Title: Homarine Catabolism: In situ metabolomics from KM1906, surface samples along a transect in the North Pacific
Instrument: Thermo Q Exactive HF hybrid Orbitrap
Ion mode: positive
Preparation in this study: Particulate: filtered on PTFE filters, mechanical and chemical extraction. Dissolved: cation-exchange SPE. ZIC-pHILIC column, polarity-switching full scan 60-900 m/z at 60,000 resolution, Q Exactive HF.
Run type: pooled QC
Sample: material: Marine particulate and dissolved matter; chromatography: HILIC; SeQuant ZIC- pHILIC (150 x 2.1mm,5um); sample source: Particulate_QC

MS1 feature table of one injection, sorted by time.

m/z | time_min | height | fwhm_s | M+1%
523.562 | 10.84 | 1.3e5 | 22 | -
227.273 | 10.84 | 1.2e5 | 23 | -
717.561 | 10.84 | 1.1e5 | 20 | -
504.049 | 10.84 | 7.5e4 | 15 | -
666.055 | 10.86 | 1.9e5 | 47 | -
661.061 | 10.86 | 1.5e5 | 9 | -
210.076 | 10.86 | 6.7e4 | 9 | -
725.049 | 10.86 | 6.5e4 | 10 | -
556.554 | 10.87 | 1.3e5 | 11 | -
613.051 | 10.87 | 1.2e5 | 15 | -
91.030 | 10.87 | 8.3e4 | 64 | -
103.832 | 10.87 | 8.0e4 | 4 | -
606.562 | 10.89 | 8.6e4 | 6 | -
104.384 | 10.89 | 8.1e4 | 5 | -
220.118 | 10.90 | 1.8e5 | 11 | -
183.160 | 10.90 | 9.8e4 | 16 | -
158.081 | 10.90 | 8.5e4 | 37 | -
99.044 | 10.92 | 1.2e5 | 12 | -
722.017 | 10.93 | 8.7e4 | 10 | -
134.118 | 10.93 | 8.2e4 | 5 | -
156.984 | 10.93 | 7.9e4 | 7 | -
155.029 | 10.93 | 7.8e4 | 9 | -
73.077 | 10.95 | 1.6e5 | 16 | -
86.097 | 10.95 | 1.3e5 | 13 | -
212.074 | 10.95 | 7.2e4 | 30 | -
323.064 | 10.96 | 2.0e5 | 8 | -
137.063 | 10.96 | 8.8e4 | 26 | -
84.064 | 10.96 | 4.0e4 | 7 | -
391.961 | 10.98 | 1.8e5 | 3 | -
290.135 | 10.98 | 1.8e5 | 4 | -
204.053 | 10.98 | 1.5e5 | 8 | -
230.079 | 10.98 | 1.5e5 | 6 | -
180.073 | 10.98 | 1.4e5 | 15 | -
198.097 | 10.98 | 1.4e5 | 4 | -
131.118 | 10.98 | 1.4e5 | 34 | -
192.087 | 10.98 | 1.0e5 | 21 | -
165.114 | 10.98 | 8.1e4 | 58 | -
136.062 | 10.98 | 8.0e4 | 8 | -
182.067 | 10.98 | 7.2e4 | 8 | -
403.194 | 10.98 | 6.8e4 | 6 | -
99.055 | 10.98 | 5.9e4 | 4 | -
127.022 | 10.98 | 5.2e4 | 6 | -
140.082 | 10.98 | 3.2e4 | 6 | -
95.061 | 10.99 | 2.1e5 | 17 | -
227.944 | 10.99 | 2.1e5 | 7 | -
440.061 | 10.99 | 2.0e5 | 4 | -
162.076 | 10.99 | 1.8e5 | 5 | -
100.113 | 10.99 | 1.7e5 | 16 | -
374.941 | 10.99 | 1.7e5 | 5 | -
230.096 | 10.99 | 1.4e5 | 13 | -
154.134 | 10.99 | 1.1e5 | 8 | -
261.120 | 10.99 | 1.1e5 | 5 | -
285.903 | 10.99 | 1.0e5 | 7 | -
215.070 | 10.99 | 1.0e5 | 4 | -
131.034 | 10.99 | 1.0e5 | 7 | -
233.113 | 10.99 | 9.3e4 | 8 | -
84.058 | 10.99 | 9.2e4 | 17 | -
143.049 | 10.99 | 8.8e4 | 7 | -
174.087 | 10.99 | 8.1e4 | 17 | -
345.046 | 10.99 | 7.4e4 | 10 | -
107.053 | 10.99 | 7.3e4 | 8 | -
343.006 | 10.99 | 7.3e4 | 5 | -
218.088 | 10.99 | 7.1e4 | 5 | -
189.031 | 10.99 | 7.0e4 | 6 | -
158.154 | 10.99 | 6.1e4 | 9 | -
332.957 | 10.99 | 5.7e4 | 5 | -
123.056 | 10.99 | 5.6e4 | 8 | -
188.092 | 10.99 | 5.2e4 | 9 | -
147.100 | 10.99 | 4.9e4 | 7 | -
398.033 | 11.01 | 2.1e5 | 5 | -
441.998 | 11.01 | 1.9e5 | 5 | -
363.140 | 11.01 | 1.7e5 | 9 | -
174.011 | 11.01 | 1.6e5 | 7 | -
211.012 | 11.01 | 1.6e5 | 7 | -
167.049 | 11.01 | 1.6e5 | 9 | -
94.042 | 11.01 | 1.6e5 | 6 | -
171.982 | 11.01 | 1.3e5 | 6 | -
185.960 | 11.01 | 1.3e5 | 7 | -
343.055 | 11.01 | 1.2e5 | 6 | -
246.110 | 11.01 | 1.0e5 | 16 | -
250.111 | 11.01 | 9.3e4 | 10 | -
287.900 | 11.01 | 8.6e4 | 7 | -
164.128 | 11.01 | 8.6e4 | 17 | -
149.109 | 11.01 | 8.1e4 | 9 | -
424.040 | 11.01 | 7.3e4 | 4 | -
321.008 | 11.01 | 6.7e4 | 5 | -
265.074 | 11.01 | 6.6e4 | 9 | -
108.012 | 11.01 | 6.2e4 | 8 | -
146.118 | 11.01 | 4.8e4 | 5 | -
153.090 | 11.03 | 1.7e5 | 8 | -
87.092 | 11.03 | 1.3e5 | 20 | -
152.029 | 11.03 | 1.2e5 | 7 | -
340.036 | 11.03 | 9.9e4 | 8 | -
96.081 | 11.03 | 9.3e4 | 143 | -
63.027 | 11.03 | 8.0e4 | 11 | -
229.941 | 11.03 | 7.6e4 | 6 | -
312.041 | 11.03 | 6.6e4 | 4 | -
268.250 | 11.03 | 5.9e4 | 4 | -
236.113 | 11.03 | 5.5e4 | 7 | -
82.946 | 11.04 | 1.7e5 | 12 | -
111.092 | 11.04 | 1.1e5 | 164 | -
131.082 | 11.04 | 7.8e4 | 12 | -
164.067 | 11.04 | 5.1e4 | 8 | -
134.019 | 11.04 | 4.1e4 | 6 | -
77.039 | 11.04 | 4.0e4 | 8 | -
438.066 | 11.06 | 1.1e5 | 6 | -
137.038 | 11.06 | 5.6e4 | 6 | -
93.045 | 11.06 | 5.6e4 | 21 | -
259.148 | 11.06 | 4.9e4 | 5 | -
97.076 | 11.06 | 4.0e4 | 7 | -
368.098 | 11.07 | 1.6e5 | 18 | -
133.074 | 11.07 | 1.2e5 | 11 | -
123.041 | 11.07 | 1.1e5 | 17 | -
219.048 | 11.07 | 1.1e5 | 37 | -
184.170 | 11.07 | 9.1e4 | 172 | -
405.107 | 11.07 | 8.5e4 | 7 | -
361.153 | 11.07 | 8.3e4 | 5 | -
460.047 | 11.07 | 8.0e4 | 4 | -
102.128 | 11.07 | 5.8e4 | 11 | -
127.073 | 11.07 | 5.1e4 | 6 | -
157.134 | 11.07 | 4.0e4 | 7 | -
269.087 | 11.09 | 1.7e5 | 9 | -
97.992 | 11.09 | 1.5e5 | 19 | -
358.135 | 11.09 | 7.0e4 | 6 | -
114.067 | 11.09 | 6.2e4 | 11 | -
217.089 | 11.09 | 5.4e4 | 18 | -
123.997 | 11.09 | 5.2e4 | 9 | -
138.055 | 11.09 | 4.7e4 | 4 | -
112.087 | 11.09 | 3.9e4 | 11 | -
145.050 | 11.10 | 8.7e4 | 8 | -
184.108 | 11.10 | 7.7e4 | 15 | -
139.123 | 11.10 | 7.2e4 | 177 | -
216.096 | 11.10 | 5.6e4 | 10 | -
112.040 | 11.10 | 4.6e4 | 8 | -
307.043 | 11.12 | 2.1e5 | 10 | -
85.029 | 11.12 | 1.5e5 | 9 | -
371.009 | 11.12 | 1.3e5 | 8 | -
340.048 | 11.12 | 1.3e5 | 12 | -
361.087 | 11.12 | 1.0e5 | 9 | -
185.032 | 11.12 | 9.7e4 | 8 | -
396.009 | 11.12 | 8.7e4 | 14 | -
97.084 | 11.12 | 8.7e4 | 25 | -
164.092 | 11.12 | 6.8e4 | 16 | -
234.134 | 11.12 | 5.8e4 | 11 | -
340.083 | 11.12 | 4.9e4 | 19 | -
74.061 | 11.13 | 2.0e5 | 13 | -
128.954 | 11.13 | 2.0e5 | 40 | -
151.048 | 11.13 | 1.9e5 | 9 | -
326.082 | 11.13 | 1.4e5 | 8 | -
284.107 | 11.13 | 1.3e5 | 11 | -
537.195 | 11.13 | 1.1e5 | 6 | -
448.143 | 11.13 | 9.4e4 | 7 | -
223.063 | 11.13 | 9.0e4 | 12 | -
125.000 | 11.13 | 8.6e4 | 12 | -
163.060 | 11.13 | 8.1e4 | 7 | -
414.065 | 11.13 | 7.9e4 | 10 | -
515.213 | 11.13 | 7.5e4 | 6 | -
144.066 | 11.13 | 7.4e4 | 17 | -
97.029 | 11.13 | 7.2e4 | 6 | -
559.148 | 11.13 | 6.5e4 | 5 | -
139.027 | 11.13 | 6.5e4 | 12 | -
227.270 | 11.13 | 6.3e4 | 16 | -
241.030 | 11.13 | 5.3e4 | 11 | -
105.045 | 11.13 | 4.8e4 | 40 | -
102.055 | 11.15 | 2.1e5 | 12 | -
204.123 | 11.15 | 1.9e5 | 12 | -
314.145 | 11.15 | 1.7e5 | 11 | -
129.066 | 11.15 | 1.5e5 | 14 | -
221.018 | 11.15 | 1.5e5 | 11 | -
462.043 | 11.15 | 1.5e5 | 11 | -
148.043 | 11.15 | 1.3e5 | 11 | -
234.097 | 11.15 | 1.1e5 | 10 | -
415.122 | 11.15 | 1.1e5 | 15 | -
384.066 | 11.15 | 1.1e5 | 11 | -
87.056 | 11.15 | 8.9e4 | 13 | -
302.074 | 11.15 | 8.8e4 | 8 | -
161.092 | 11.15 | 8.4e4 | 15 | -
264.118 | 11.15 | 8.3e4 | 17 | -
131.047 | 11.15 | 7.9e4 | 10 | -
161.129 | 11.15 | 7.8e4 | 11 | -
398.006 | 11.15 | 7.4e4 | 11 | -
190.071 | 11.15 | 6.3e4 | 11 | -
262.176 | 11.15 | 6.2e4 | 13 | -
397.057 | 11.15 | 5.8e4 | 6 | -
434.128 | 11.15 | 5.6e4 | 6 | -
146.081 | 11.15 | 4.9e4 | 13 | -
225.054 | 11.16 | 1.4e5 | 12 | -
177.025 | 11.16 | 1.4e5 | 13 | -
89.108 | 11.16 | 7.3e4 | 138 | -
194.102 | 11.16 | 4.9e4 | 7 | -
88.113 | 11.16 | 4.4e4 | 19 | -
64.017 | 11.18 | 8.0e4 | 42 | -
162.029 | 11.18 | 5.3e4 | 9 | -
140.047 | 11.20 | 2.0e5 | 10 | -
152.032 | 11.20 | 8.3e4 | 10 | -
248.170 | 11.20 | 5.9e4 | 8 | -
259.190 | 11.20 | 4.9e4 | 6 | -
230.140 | 11.20 | 4.5e4 | 30 | -
317.193 | 11.21 | 1.8e5 | 16 | -
232.166 | 11.21 | 1.8e5 | 19 | -
216.123 | 11.21 | 1.5e5 | 11 | -
307.100 | 11.21 | 8.0e4 | 10 | -
343.209 | 11.21 | 7.0e4 | 19 | -
89.071 | 11.21 | 5.1e4 | 41 | -
116.035 | 11.21 | 5.1e4 | 8 | -
411.106 | 11.23 | 1.3e5 | 9 | -
62.982 | 11.23 | 9.9e4 | 47 | -
146.118 | 11.23 | 5.3e4 | 18 | -
155.082 | 11.23 | 4.8e4 | 19 | -
250.051 | 11.23 | 4.5e4 | 9 | -
97.076 | 11.23 | 4.3e4 | 38 | -
208.127 | 11.23 | 3.9e4 | 87 | -
354.099 | 11.24 | 9.5e4 | 27 | -
234.134 | 11.24 | 5.9e4 | 22 | -
199.169 | 11.24 | 4.6e4 | 19 | -
351.128 | 11.24 | 3.9e4 | 11 | -
243.048 | 11.26 | 6.3e4 | 9 | -
176.139 | 11.26 | 5.1e4 | 9 | -
103.087 | 11.26 | 4.8e4 | 18 | -
139.050 | 11.26 | 3.7e4 | 27 | -
141.074 | 11.26 | 2.3e4 | 5 | -
195.069 | 11.27 | 2.0e5 | 12 | -
156.138 | 11.27 | 6.4e4 | 129 | -
336.326 | 11.27 | 5.4e4 | 49 | -
98.061 | 11.27 | 4.3e4 | 13 | -
227.183 | 11.27 | 2.6e4 | 26 | -
218.936 | 11.29 | 5.0e4 | 21 | -
243.036 | 11.29 | 4.8e4 | 11 | -
322.910 | 11.29 | 3.9e4 | 14 | -
234.185 | 11.29 | 2.9e4 | 29 | -
138.055 | 11.30 | 5.9e4 | 16 | -
178.071 | 11.30 | 5.5e4 | 12 | -
84.058 | 11.30 | 4.4e4 | 6 | -
311.124 | 11.32 | 6.4e4 | 13 | -
216.095 | 11.32 | 5.7e4 | 17 | -
200.968 | 11.32 | 4.7e4 | 30 | -
248.095 | 11.32 | 4.7e4 | 11 | -
217.130 | 11.32 | 4.6e4 | 13 | -
315.203 | 11.32 | 4.3e4 | 16 | -
227.266 | 11.32 | 3.7e4 | 8 | -
195.123 | 11.32 | 3.3e4 | 5 | -
140.019 | 11.32 | 2.9e4 | 11 | -
195.077 | 11.32 | 2.9e4 | 5 | -
96.922 | 11.32 | 2.6e4 | 5 | -
329.280 | 11.32 | 2.3e4 | 5 | -
235.034 | 11.33 | 1.6e5 | 12 | -
221.113 | 11.33 | 9.8e4 | 12 | -
391.961 | 11.33 | 8.3e4 | 24 | -
354.049 | 11.33 | 6.6e4 | 6 | -
355.012 | 11.33 | 6.0e4 | 11 | -
383.400 | 11.33 | 4.9e4 | 155 | -
181.011 | 11.33 | 4.1e4 | 14 | -
313.996 | 11.33 | 3.5e4 | 16 | -
163.072 | 11.33 | 3.0e4 | 9 | -
107.086 | 11.33 | 2.8e4 | 11 | -
390.964 | 11.33 | 2.7e4 | 12 | -
186.185 | 11.33 | 2.5e4 | 9 | -
400.887 | 11.35 | 1.1e5 | 25 | -
140.011 | 11.35 | 6.9e4 | 13 | -
278.903 | 11.35 | 6.2e4 | 21 | -
189.123 | 11.35 | 5.7e4 | 15 | -
256.085 | 11.35 | 3.9e4 | 12 | -
241.004 | 11.35 | 2.9e4 | 29 | -
399.891 | 11.35 | 2.9e4 | 18 | -
353.936 | 11.36 | 1.6e5 | 66 | -
112.062 | 11.36 | 1.0e5 | 22 | -
396.916 | 11.36 | 9.9e4 | 23 | 24
341.104 | 11.36 | 8.4e4 | 161 | -
244.166 | 11.36 | 8.2e4 | 38 | -
339.264 | 11.36 | 7.9e4 | 40 | -
180.042 | 11.36 | 5.6e4 | 10 | -
266.123 | 11.36 | 5.3e4 | 18 | -
355.045 | 11.36 | 4.9e4 | 7 | -
84.058 | 11.36 | 4.9e4 | 13 | -
142.004 | 11.36 | 3.4e4 | 18 | -
96.056 | 11.36 | 3.4e4 | 34 | -
360.181 | 11.36 | 3.3e4 | 23 | -
203.139 | 11.36 | 3.2e4 | 8 | -
128.107 | 11.36 | 2.9e4 | 13 | -
315.301 | 11.36 | 2.8e4 | 22 | -
84.081 | 11.36 | 2.5e4 | 19 | -
113.071 | 11.36 | 2.3e4 | 14 | -
93.022 | 11.38 | 1.3e5 | 189 | -
319.198 | 11.38 | 9.5e4 | 14 | -
355.935 | 11.38 | 8.3e4 | 31 | -
140.959 | 11.38 | 7.0e4 | 33 | -
379.045 | 11.38 | 6.9e4 | 11 | -
324.077 | 11.38 | 4.9e4 | 88 | -
474.894 | 11.38 | 4.5e4 | 25 | -
290.135 | 11.38 | 3.8e4 | 13 | -
376.041 | 11.38 | 3.6e4 | 18 | -
636.122 | 11.38 | 3.4e4 | 18 | -
120.056 | 11.38 | 3.3e4 | 29 | -
112.076 | 11.38 | 3.2e4 | 28 | -
454.018 | 11.38 | 3.0e4 | 10 | -
100.040 | 11.38 | 2.9e4 | 33 | -
145.097 | 11.38 | 2.9e4 | 15 | -
170.118 | 11.38 | 2.7e4 | 31 | -
241.029 | 11.38 | 2.5e4 | 6 | -
556.987 | 11.38 | 2.4e4 | 7 | -
289.187 | 11.39 | 1.2e5 | 15 | -
474.997 | 11.39 | 5.7e4 | 15 | -
479.005 | 11.39 | 3.8e4 | 11 | -
152.057 | 11.39 | 3.1e4 | 26 | -
151.097 | 11.39 | 2.8e4 | 21 | -
316.188 | 11.39 | 2.8e4 | 19 | -
552.872 | 11.39 | 2.8e4 | 13 | -
103.956 | 11.39 | 2.7e4 | 11 | -
111.081 | 11.39 | 2.4e4 | 19 | -
166.063 | 11.41 | 6.9e4 | 14 | -
370.053 | 11.41 | 5.7e4 | 17 | -
469.939 | 11.41 | 3.6e4 | 24 | -
198.043 | 11.41 | 2.5e4 | 13 | -
453.015 | 11.42 | 1.3e5 | 16 | -
352.059 | 11.42 | 8.3e4 | 18 | -
141.047 | 11.42 | 8.3e4 | 21 | -
382.877 | 11.42 | 5.1e4 | 21 | -
426.048 | 11.42 | 4.4e4 | 19 | -
398.041 | 11.42 | 3.4e4 | 8 | -
198.185 | 11.42 | 3.2e4 | 88 | -
246.181 | 11.42 | 3.2e4 | 7 | -
235.080 | 11.42 | 2.9e4 | 15 | -
392.034 | 11.42 | 2.3e4 | 6 | -
397.020 | 11.44 | 1.3e5 | 17 | -
91.055 | 11.44 | 9.0e4 | 30 | -
137.063 | 11.44 | 8.0e4 | 10 | -
294.952 | 11.44 | 6.2e4 | 24 | -
509.011 | 11.44 | 3.5e4 | 18 | -
664.117 | 11.44 | 3.4e4 | 15 | -
97.051 | 11.44 | 2.9e4 | 7 | -
272.172 | 11.46 | 1.4e5 | 37 | -
241.155 | 11.46 | 5.4e4 | 78 | -
230.916 | 11.46 | 3.7e4 | 24 | -
192.024 | 11.46 | 3.1e4 | 11 | -
403.231 | 11.46 | 2.4e4 | 7 | -
140.082 | 11.46 | 2.3e4 | 16 | -
150.014 | 11.47 | 1.3e5 | 15 | -
105.034 | 11.47 | 3.5e4 | 146 | -
356.881 | 11.47 | 2.4e4 | 8 | -
85.051 | 11.49 | 3.3e4 | 20 | -
310.066 | 11.49 | 3.2e4 | 9 | -
198.149 | 11.49 | 2.4e4 | 7 | -
288.084 | 11.50 | 1.2e5 | 11 | -
162.076 | 11.50 | 1.2e5 | 29 | -
305.171 | 11.50 | 7.7e4 | 13 | -
175.108 | 11.50 | 7.7e4 | 15 | -
424.264 | 11.50 | 5.1e4 | 59 | -
261.144 | 11.50 | 5.0e4 | 16 | -
355.061 | 11.50 | 4.4e4 | 19 | -
131.082 | 11.50 | 3.2e4 | 17 | -
347.204 | 11.52 | 1.0e5 | 24 | -
272.106 | 11.52 | 3.4e4 | 7 | -
401.887 | 11.52 | 3.2e4 | 10 | -
97.065 | 11.52 | 2.7e4 | 6 | -
261.056 | 11.53 | 1.6e5 | 12 | -
225.207 | 11.53 | 6.6e4 | 174 | -
153.074 | 11.53 | 2.5e4 | 5 | -
124.100 | 11.55 | 3.0e4 | 5 | -
227.212 | 11.55 | 2.4e4 | 14 | -
169.122 | 11.55 | 2.3e4 | 17 | -
340.036 | 11.56 | 1.9e5 | 13 | -
242.079 | 11.56 | 7.9e4 | 11 | -
236.113 | 11.56 | 6.2e4 | 25 | -
385.094 | 11.56 | 4.7e4 | 13 | -
317.986 | 11.56 | 3.1e4 | 9 | -
441.979 | 11.56 | 2.9e4 | 13 | -
272.143 | 11.56 | 2.7e4 | 10 | -
72.045 | 11.58 | 1.8e5 | 11 | -
260.027 | 11.58 | 1.8e5 | 16 | -
212.053 | 11.58 | 1.1e5 | 13 | -
91.055 | 11.58 | 6.3e4 | 4 | -
419.996 | 11.58 | 3.6e4 | 13 | -
359.204 | 11.58 | 3.5e4 | 13 | -
118.123 | 11.58 | 3.3e4 | 34 | -
235.129 | 11.58 | 3.0e4 | 9 | -
190.071 | 11.59 | 1.5e5 | 12 | -
491.224 | 11.59 | 9.3e4 | 16 | -
195.003 | 11.59 | 5.3e4 | 17 | -
295.096 | 11.59 | 4.6e4 | 13 | -
310.045 | 11.59 | 3.2e4 | 17 | -
286.151 | 11.61 | 9.1e4 | 13 | -
71.061 | 11.61 | 2.3e4 | 10 | -
294.041 | 11.63 | 1.1e5 | 11 | -
184.083 | 11.63 | 5.9e4 | 14 | -
316.023 | 11.63 | 5.6e4 | 14 | -
127.039 | 11.63 | 5.4e4 | 13 | -
168.033 | 11.63 | 3.4e4 | 7 | -
180.982 | 11.63 | 3.3e4 | 31 | -
172.061 | 11.63 | 3.1e4 | 9 | -
399.110 | 11.63 | 2.4e4 | 15 | -
269.035 | 11.64 | 1.4e5 | 159 | -
592.202 | 11.64 | 9.4e4 | 9 | -
444.212 | 11.64 | 9.1e4 | 11 | -
118.050 | 11.64 | 8.5e4 | 11 | -
375.139 | 11.64 | 8.0e4 | 16 | -
198.053 | 11.64 | 7.3e4 | 12 | -
97.029 | 11.64 | 5.6e4 | 13 | -
343.124 | 11.64 | 3.6e4 | 13 | -
68.050 | 11.64 | 2.9e4 | 17 | -
431.119 | 11.64 | 2.7e4 | 9 | -
